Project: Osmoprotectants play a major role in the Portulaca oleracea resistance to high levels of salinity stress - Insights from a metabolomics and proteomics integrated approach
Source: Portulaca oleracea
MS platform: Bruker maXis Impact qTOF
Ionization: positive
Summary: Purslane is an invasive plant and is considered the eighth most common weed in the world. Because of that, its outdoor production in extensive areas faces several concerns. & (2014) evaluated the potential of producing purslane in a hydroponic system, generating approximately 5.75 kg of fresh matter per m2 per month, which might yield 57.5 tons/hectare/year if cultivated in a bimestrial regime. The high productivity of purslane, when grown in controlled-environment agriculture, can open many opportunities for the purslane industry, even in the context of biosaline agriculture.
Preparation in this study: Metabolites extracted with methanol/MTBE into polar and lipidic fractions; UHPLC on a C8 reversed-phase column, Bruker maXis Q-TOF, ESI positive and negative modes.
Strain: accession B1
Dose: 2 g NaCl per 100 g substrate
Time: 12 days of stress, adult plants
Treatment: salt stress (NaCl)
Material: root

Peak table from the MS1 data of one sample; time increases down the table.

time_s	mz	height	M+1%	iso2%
696	739.5	1.3e3	-	-
696	362.9	1.2e3	-	-
696	344.2	1.1e3	-	-
696	294.9	2.2e3	-	-
696	720.2	9.2e2	-	-
696	781.1	9.0e2	-	-
697	293.2	1.7e3	-	-
697	409.4	1.1e3	-	-
697	758.9	9.7e2	-	-
697	473.8	9.4e2	-	-
698	307.2	2.4e3	-	-
698	327.2	1.6e3	-	-
699	433.3	1.0e3	-	-
699	315.2	8.2e2	-	-
699	307.2	2.1e3	-	-
700	778.2	1.3e3	-	-
700	623.5	9.1e2	-	-
700	700.8	8.8e2	-	-
701	810.1	9.2e2	-	-
701	301.1	9.2e2	-	-
702	954.7	8.0e2	-	-
702	307.2	2.4e3	-	-
702	453.5	8.6e2	-	-
703	781.1	9.1e2	-	-
703	751.5	9.0e2	-	-
703	354.3	8.6e2	-	-
703	923.0	1.3e3	-	-
703	409.4	1.2e3	-	-
704	301.1	1.4e3	-	-
704	816.9	9.7e2	-	-
704	1013.2	8.4e2	-	-
704	955.2	8.2e2	-	-
705	327.2	1.7e3	-	-
705	297.2	8.4e2	-	-
705	409.4	1.2e3	-	-
705	549.4	1.0e3	-	-
706	482.4	1.0e3	-	-
706	430.9	9.4e2	-	-
706	468.4	8.4e2	-	-
706	631.5	1.4e3	45	-
706	648.5	1.2e3	-	-
706	367.1	1.0e3	-	-
707	453.5	1.5e3	-	-
707	489.8	1.0e3	-	-
707	839.1	9.0e2	-	-
708	647.5	2.1e3	-	-
708	475.4	1.6e3	46	-
708	339.3	1.2e3	-	-
708	838.6	9.3e2	-	-
709	471.5	1.3e3	-	-
709	486.3	8.8e2	-	-
709	344.2	8.6e2	-	-
709	323.1	2.4e3	-	-
709	393.4	1.5e3	-	-
709	867.6	1.3e3	-	-
709	719.9	9.7e2	-	-
710	470.5	2.4e3	-	-
711	491.4	9.9e2	-	-
711	301.1	1.4e3	-	-
711	306.9	1.1e3	-	-
711	720.2	8.4e2	-	-
712	984.7	8.6e2	-	-
712	868.1	8.0e2	-	-
712	307.2	2.4e3	-	-
712	739.9	9.5e2	-	-
713	327.2	1.3e3	-	-
714	289.2	2.4e3	-	-
714	285.0	1.8e3	-	-
714	700.8	1.1e3	-	-
714	894.3	9.4e2	-	-
714	431.2	8.3e2	-	-
715	926.2	1.1e3	-	-
715	438.4	9.0e2	-	-
716	457.3	1.9e3	-	-
716	362.9	1.6e3	-	-
716	369.4	8.1e2	-	-
717	307.2	2.5e3	-	-
717	327.2	1.8e3	-	-
717	797.9	1.0e3	-	-
717	896.6	8.3e2	-	-
717	406.3	8.1e2	-	-
718	758.9	1.1e3	-	-
718	424.9	1.0e3	-	-
719	626.6	1.0e3	-	-
719	816.9	8.8e2	-	-
720	894.3	8.5e2	-	-
720	839.1	8.0e2	-	-
720	353.3	9.4e2	-	-
720	867.6	8.8e2	-	-
721	438.4	9.5e2	-	-
721	751.5	8.4e2	-	-
721	664.5	8.0e2	-	-
722	307.2	2.5e3	-	-
722	327.2	2.1e3	-	-
722	623.1	9.3e2	-	-
722	354.3	8.8e2	-	-
722	797.6	9.4e2	-	-
722	719.8	8.8e2	-	-
722	777.9	8.7e2	-	-
723	388.3	9.2e2	-	-
723	720.5	9.1e2	-	-
723	681.5	9.1e2	-	-
723	983.7	8.1e2	-	-
724	430.9	9.9e2	-	-
724	810.1	8.6e2	-	-
725	838.6	9.3e2	-	-
726	327.2	1.4e3	-	-
727	473.8	9.0e2	-	-
727	894.3	8.1e2	-	-
728	647.5	1.2e3	-	-
728	301.1	1.5e3	-	-
728	344.2	8.7e2	-	-
729	615.5	1.6e3	-	-
729	616.5	1.1e3	-	-
729	430.9	1.1e3	-	-
730	327.2	1.3e3	-	-
730	1522.0	8.0e2	-	-
731	722.5	8.6e2	-	-
731	719.9	8.1e2	-	-
731	294.9	2.5e3	-	-
731	468.4	9.3e2	-	-
731	777.9	9.2e2	-	-
731	653.5	8.4e2	-	-
731	758.5	8.3e2	-	-
732	327.1	1.3e3	-	-
732	486.3	9.4e2	-	-
733	308.2	8.1e2	-	-
734	758.9	8.8e2	-	-
734	549.4	9.4e2	-	-
734	954.7	9.1e2	-	-
735	797.9	8.8e2	-	-
735	739.2	9.7e2	-	-
736	362.9	1.1e3	-	-
736	307.2	2.5e3	-	-
736	339.3	9.4e2	-	-
736	984.2	8.3e2	-	-
736	739.9	8.0e2	-	-
737	372.3	1.3e3	-	-
738	301.1	1.4e3	-	-
738	368.4	9.2e2	-	-
738	438.4	9.2e2	-	-
738	431.2	8.9e2	-	-
738	327.2	1.4e3	-	-
738	388.2	8.4e2	-	-
739	751.5	8.5e2	-	-
739	310.9	1.7e3	-	-
740	681.5	9.2e2	-	-
740	316.9	8.8e2	-	-
740	473.8	8.3e2	-	-
740	875.0	8.5e2	-	-
741	378.9	1.0e3	-	-
741	430.9	9.2e2	-	-
741	367.1	8.9e2	-	-
742	301.1	1.1e3	-	-
742	797.9	1.0e3	-	-
742	839.1	9.0e2	-	-
742	1100.3	8.3e2	-	-
742	719.9	8.2e2	-	-
743	838.6	9.0e2	-	-
743	294.9	2.6e3	-	-
743	867.6	1.0e3	-	-
744	315.2	8.5e2	-	-
745	354.3	9.2e2	-	-
745	327.2	1.6e3	-	-
746	758.9	9.7e2	-	-
746	896.6	8.2e2	-	-
746	468.4	8.2e2	-	-
747	797.6	8.3e2	-	-
747	895.7	8.0e2	-	-
748	362.9	1.4e3	-	-
748	1222.0	1.6e3	-	-
749	294.9	2.4e3	-	-
749	838.6	9.2e2	-	-
749	523.9	9.2e2	-	-
749	752.0	8.8e2	-	-
749	388.2	1.2e3	-	-
750	307.2	2.4e3	-	-
750	913.7	1.2e3	-	-
750	353.3	1.2e3	-	-
751	285.0	2.1e3	-	-
751	301.1	1.5e3	-	-
751	855.6	9.9e2	-	-
751	381.3	1.5e3	-	-
751	662.1	8.7e2	-	-
752	1013.2	9.4e2	-	-
752	810.1	9.2e2	-	-
752	430.9	8.0e2	-	-
753	307.0	2.3e3	-	-
753	890.7	2.0e3	71	-
753	911.7	1.7e3	69	-
753	739.5	1.2e3	-	-
753	324.2	1.1e3	-	-
753	894.6	8.2e2	91	-
754	816.9	8.4e2	-	-
756	339.3	1.5e3	-	-
756	838.6	1.1e3	-	-
756	307.2	2.0e3	-	-
756	383.4	1.0e3	-	-
756	722.5	9.1e2	-	-
756	406.3	8.2e2	-	-
757	719.7	1.1e3	-	-
757	896.6	1.0e3	-	-
757	780.6	8.6e2	-	-
757	301.1	1.4e3	-	-
757	327.2	1.4e3	-	-
757	473.8	8.3e2	-	-
758	362.9	1.2e3	-	-
758	778.2	1.1e3	-	-
759	867.6	9.0e2	-	-
759	388.2	1.0e3	-	-
760	549.4	1.1e3	-	-
760	903.7	1.0e3	-	-
760	1012.7	8.0e2	-	-
760	372.3	1.4e3	-	-
761	809.6	8.8e2	-	-
761	468.4	8.5e2	-	-
761	664.5	8.3e2	-	-
761	362.9	1.3e3	-	-
761	882.7	9.8e2	-	-
761	955.2	8.8e2	-	-
762	378.9	1.2e3	-	-
762	473.8	1.0e3	-	-
763	344.2	9.6e2	-	-
763	327.2	1.6e3	-	-
764	700.8	1.0e3	-	-
764	433.3	8.0e2	-	-
765	307.2	2.4e3	-	-
765	295.0	2.4e3	-	-
765	701.6	1.3e3	-	-
765	522.6	8.6e2	-	-
765	739.5	8.4e2	-	-
765	720.2	9.2e2	-	-
766	836.6	8.2e2	-	-
767	294.9	2.5e3	-	-
767	867.6	9.8e2	-	-
767	984.2	8.3e2	-	-
767	367.1	8.6e2	-	-
767	1012.7	8.0e2	-	-
768	855.6	1.1e3	-	-
768	664.5	8.4e2	-	-
768	438.4	8.0e2	-	-
769	285.0	1.8e3	-	-
769	453.8	1.1e3	-	-
769	353.3	9.7e2	-	-
769	894.3	8.1e2	-	-
770	549.4	1.1e3	-	-
770	486.3	1.1e3	-	-
770	523.9	8.3e2	-	-
771	797.6	1.1e3	-	-
771	925.7	8.6e2	-	-
772	307.2	1.9e3	-	-
772	470.3	1.4e3	-	-
772	680.5	9.8e2	-	-
772	681.5	9.2e2	-	-
772	362.9	1.4e3	-	-
772	839.1	9.3e2	-	-
772	297.2	8.6e2	-	-
773	430.9	1.0e3	-	-
773	701.6	1.6e3	-	-
773	700.8	8.0e2	-	-
774	301.1	1.9e3	-	-
774	327.2	1.3e3	-	-
774	719.9	1.2e3	-	-
774	360.3	9.4e2	-	-
774	758.6	9.3e2	-	-
774	680.6	9.2e2	-	-
774	809.6	8.9e2	-	-
774	751.5	8.6e2	-	-
775	362.9	1.1e3	-	-
776	701.6	1.5e3	-	-
776	433.3	8.2e2	-	-
777	362.9	1.3e3	-	-
778	301.1	1.1e3	-	-
779	294.9	2.3e3	-	-
779	307.2	2.3e3	-	-
779	438.4	9.6e2	-	-
779	739.9	8.0e2	-	-
780	327.2	1.6e3	-	-
780	897.1	8.9e2	-	-
780	471.8	8.4e2	-	-
780	838.6	1.2e3	-	-
780	739.5	1.1e3	-	-
780	788.6	8.8e2	-	-
781	362.9	1.1e3	-	-
781	778.2	9.8e2	-	-
781	739.2	8.5e2	-	-
782	855.6	1.1e3	-	-
782	875.0	9.0e2	-	-
783	780.6	8.4e2	-	-
783	482.4	9.7e2	-	-
783	790.6	8.2e2	-	-
784	642.9	1.2e3	-	-
784	926.2	9.4e2	-	-
784	875.3	9.0e2	-	-
784	523.8	1.0e3	-	-
785	789.6	1.2e3	-	-
785	301.1	1.5e3	-	-
785	353.3	8.0e2	-	-
786	681.5	1.3e3	-	-
786	751.5	1.1e3	-	-
786	700.8	9.9e2	-	-
786	308.2	8.3e2	-	-
786	867.6	1.0e3	-	-
787	739.9	1.2e3	-	-
787	810.1	8.7e2	-	-
787	285.0	1.4e3	-	-
787	781.1	1.0e3	-	-
787	778.2	9.6e2	-	-
787	925.7	9.1e2	-	-
787	952.4	8.0e2	-	-
788	362.9	1.4e3	-	-
788	489.8	1.3e3	-	-
788	379.0	1.3e3	-	-
788	430.9	1.2e3	-	-
789	327.2	1.4e3	-	-
789	955.2	1.2e3	-	-
789	954.7	1.2e3	-	-
789	680.6	1.2e3	-	-
789	681.7	1.1e3	-	-
789	722.5	8.4e2	-	-
790	531.9	1.1e3	-	-
790	758.9	1.1e3	-	-
790	452.4	8.1e2	-	-
790	797.6	1.2e3	-	-
791	702.6	1.2e3	-	-
791	875.3	8.6e2	-	-
791	431.2	8.2e2	-	-
792	680.6	1.1e3	-	-
792	513.8	1.1e3	-	-
792	329.2	2.0e3	-	-
793	327.2	1.4e3	-	-
793	293.2	1.4e3	-	-
793	855.6	8.4e2	-	-
793	359.3	8.1e2	-	-
793	362.9	1.2e3	-	-
793	719.9	8.8e2	-	-
794	722.5	8.7e2	-	-
794	759.2	1.1e3	-	-
795	1071.3	1.0e3	-	-
795	397.3	8.3e2	-	-
795	308.2	8.6e2	-	-
796	1013.2	8.6e2	-	-
796	887.7	8.6e2	90	-
797	293.2	1.3e3	-	-
797	685.6	1.2e3	-	-
797	367.1	1.2e3	-	-
797	955.2	9.2e2	-	-
797	388.2	8.9e2	-	-
798	701.6	2.2e3	-	-
798	362.9	1.4e3	-	-
798	751.5	9.7e2	-	-
798	353.3	9.4e2	-	-
798	383.4	1.8e3	-	-
798	550.6	8.9e2	-	-
798	855.3	8.8e2	-	-
799	378.9	1.3e3	-	-
799	293.2	9.7e2	-	-
799	809.6	9.0e2	-	-
799	925.7	8.1e2	-	-
799	780.6	9.0e2	-	-
799	507.5	8.2e2	-	-
799	894.3	8.0e2	-	-
800	362.9	1.4e3	-	-
800	461.4	1.1e3	-	-
800	1129.3	9.7e2	-	-
800	486.3	8.4e2	-	-
801	531.9	1.2e3	-	-
801	361.1	9.4e2	-	-
801	642.8	9.1e2	-	-
801	797.2	8.9e2	-	-
802	327.2	1.2e3	-	-
802	866.7	1.2e3	-	-
802	301.1	1.2e3	-	-
802	816.9	1.1e3	-	-
803	339.3	1.2e3	-	-
803	701.6	1.9e3	-	-
803	344.2	9.2e2	-	-
803	983.7	8.4e2	-	-
804	327.2	1.4e3	-	-
804	489.8	1.2e3	-	-
804	867.6	9.7e2	-	-
804	700.8	9.0e2	-	-
804	495.8	8.0e2	-	-
804	662.1	8.0e2	-	-
805	664.5	1.1e3	-	-
805	513.8	1.0e3	-	-
805	855.6	8.0e2	-	-
805	482.4	9.1e2	-	-
805	1012.7	8.8e2	-	-
805	700.5	8.8e2	-	-
806	301.1	1.4e3	-	-
806	778.2	9.0e2	-	-
807	362.9	1.2e3	-	-
807	1013.2	1.1e3	-	-
808	571.4	9.4e2	-	-
808	926.2	9.2e2	-	-
808	816.9	9.2e2	-	-
809	701.6	1.6e3	-	-
810	424.9	1.2e3	-	-
810	758.2	8.8e2	-	-
